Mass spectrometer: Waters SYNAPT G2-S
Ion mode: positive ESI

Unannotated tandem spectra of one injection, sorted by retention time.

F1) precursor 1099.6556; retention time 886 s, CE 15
strong (>30%): 84.0811 87.0550 466.2949 538.3364 591.6729 712.0865 825.5011 889.4485 890.0171 953.8974 956.2687 965.8846 983.2892 998.0751 1040.0750 1043.2183 1048.5865 1070.3142

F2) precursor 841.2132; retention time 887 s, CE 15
strong (>30%): 129.1004 197.0923 328.1699 520.0411 556.6565 608.4002 627.7003 653.6721 699.0577 699.3779 710.9139 736.9800 741.7599 774.4562 798.3863 815.8195 824.9891 825.9941

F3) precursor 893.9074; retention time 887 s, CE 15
strong (>30%): 86.0969 87.0565 129.1025 417.1700 418.2425 465.7204 563.2648 621.0799 626.6787 717.4307 763.3420 774.7961 809.1183 824.4048 824.4985 824.9928 825.5070 881.2398

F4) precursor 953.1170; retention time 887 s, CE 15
strong (>30%): 87.0540 288.0978 311.2183 398.1426 459.2697 573.3168 665.3684 739.8968 763.0840 783.7953 838.7220 867.1389 877.2202 918.9223 919.6385 940.5383 948.9908 951.2467

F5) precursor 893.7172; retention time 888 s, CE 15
strong (>30%): 750.7162 761.0182 798.1391 807.6019 815.4385 819.3086 825.9471 833.6218 841.6108 851.3654 855.3363 855.6050 858.8226 866.8977 874.2001 881.9003 891.8265 892.1332

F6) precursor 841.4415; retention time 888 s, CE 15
strong (>30%): 129.1017 492.2088 550.0027 600.4498 629.1925 631.9002 639.8037 650.0401 659.6990 687.5886 741.0343 776.4062 802.3990 817.0234 819.6321 824.4833 826.0096 830.9417

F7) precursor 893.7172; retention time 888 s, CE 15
strong (>30%): 129.1028 154.0996 240.1015 274.1562 665.6957 717.4206 729.8090 735.9024 771.1110 811.2433 831.4341 834.4549 843.1077 883.1473 890.8576
medium (5-30%): 344.1614 371.8084 835.7662

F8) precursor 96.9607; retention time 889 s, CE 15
strong (>30%): 69.2791

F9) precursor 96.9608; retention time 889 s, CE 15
strong (>30%): 52.0273 73.8850 90.8849
medium (5-30%): 51.9976 53.9885 57.0151 59.9436 66.0850 66.9276 77.9400

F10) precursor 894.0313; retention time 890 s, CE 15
strong (>30%): 258.7242 631.9108 699.3845 717.7887 769.3568 824.9818 836.1312 891.6564
medium (5-30%): 170.1012 330.0606 524.6968 667.4353 723.6963 748.0058 757.6120 771.7666 856.3358 861.4518

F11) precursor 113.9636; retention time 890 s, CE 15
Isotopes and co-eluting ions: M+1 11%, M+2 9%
strong (>30%): 62.7325 73.8688

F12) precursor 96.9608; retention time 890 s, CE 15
strong (>30%): 92.4453
medium (5-30%): 54.1920

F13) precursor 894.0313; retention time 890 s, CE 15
strong (>30%): 524.7910 539.1075 627.3574 774.9738 790.5837 825.4196 832.8860
medium (5-30%): 70.0654 95.0596 540.9612 542.3043 624.2505 694.0515 699.3795 734.6628 795.4794 890.5002 890.5139

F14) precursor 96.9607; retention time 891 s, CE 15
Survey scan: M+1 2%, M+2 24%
strong (>30%): 67.9396 74.9000 91.8783

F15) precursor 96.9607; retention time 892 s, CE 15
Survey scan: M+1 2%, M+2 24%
strong (>30%): 60.5131

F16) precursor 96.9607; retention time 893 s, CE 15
strong (>30%): 67.9635 75.9809 88.9565
medium (5-30%): 70.9361 71.0347 81.1138

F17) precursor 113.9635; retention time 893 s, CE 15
strong (>30%): 81.4800

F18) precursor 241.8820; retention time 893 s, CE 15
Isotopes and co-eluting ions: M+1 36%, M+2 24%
strong (>30%): 88.9550 101.9486 111.8694 114.9560 115.9673 140.8719 144.8835 148.9373 155.8605 156.8896 159.0232 184.8620 184.9084 198.8764 202.0889

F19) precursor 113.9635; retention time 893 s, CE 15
strong (>30%): 63.2238

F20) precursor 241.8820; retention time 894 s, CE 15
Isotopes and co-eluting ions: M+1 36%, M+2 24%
strong (>30%): 96.9632 144.0794 154.0771 155.8613 231.0776
medium (5-30%): 114.9546 127.8860 140.8759 155.8571 178.1076 181.8739 184.8619 200.0706

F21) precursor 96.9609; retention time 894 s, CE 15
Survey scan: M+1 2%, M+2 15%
strong (>30%): 58.9301 70.0983 87.0039 93.0569
medium (5-30%): 78.8776

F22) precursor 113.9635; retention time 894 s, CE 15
strong (>30%): 99.8620

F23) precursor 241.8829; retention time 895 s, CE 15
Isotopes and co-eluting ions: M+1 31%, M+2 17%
strong (>30%): 73.9392 113.9651 147.8943 151.8636 155.8574 172.8615 178.8902 197.8569 202.1338 215.8815 228.8152
medium (5-30%): 140.8719 144.8654 149.8326 157.8922 173.1147

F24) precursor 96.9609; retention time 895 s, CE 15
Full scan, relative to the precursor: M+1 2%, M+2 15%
strong (>30%): 88.6805

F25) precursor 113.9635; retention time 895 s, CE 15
strong (>30%): 113.9643 114.0880

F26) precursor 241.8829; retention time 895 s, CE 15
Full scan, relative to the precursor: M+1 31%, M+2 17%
strong (>30%): 109.9667 138.9309 140.8719 155.8579 160.8840 172.8590 184.8619 220.8661
medium (5-30%): 151.8673 156.8910 215.1182

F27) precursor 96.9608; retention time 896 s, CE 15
strong (>30%): 51.4755 51.7381 52.8346 58.3491 63.8192 64.2878 72.4908 82.7156 82.7783 83.4398

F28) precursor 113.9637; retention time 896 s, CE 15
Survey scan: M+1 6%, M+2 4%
strong (>30%): 83.0467
weak (<5%): 83.0839 109.2619

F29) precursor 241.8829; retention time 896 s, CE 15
strong (>30%): 138.1645 172.8584 176.9700 210.0924
medium (5-30%): 72.9377 112.9518 138.0688 139.8634 144.8666 155.8606 173.8631 181.8959 184.8560 186.8563 190.8765 213.8972 228.8183

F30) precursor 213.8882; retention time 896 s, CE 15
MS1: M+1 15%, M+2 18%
strong (>30%): 98.9304 172.0492
medium (5-30%): 96.9611 101.9406 122.9495 134.0701 155.8648 172.8591 176.9402 205.8344
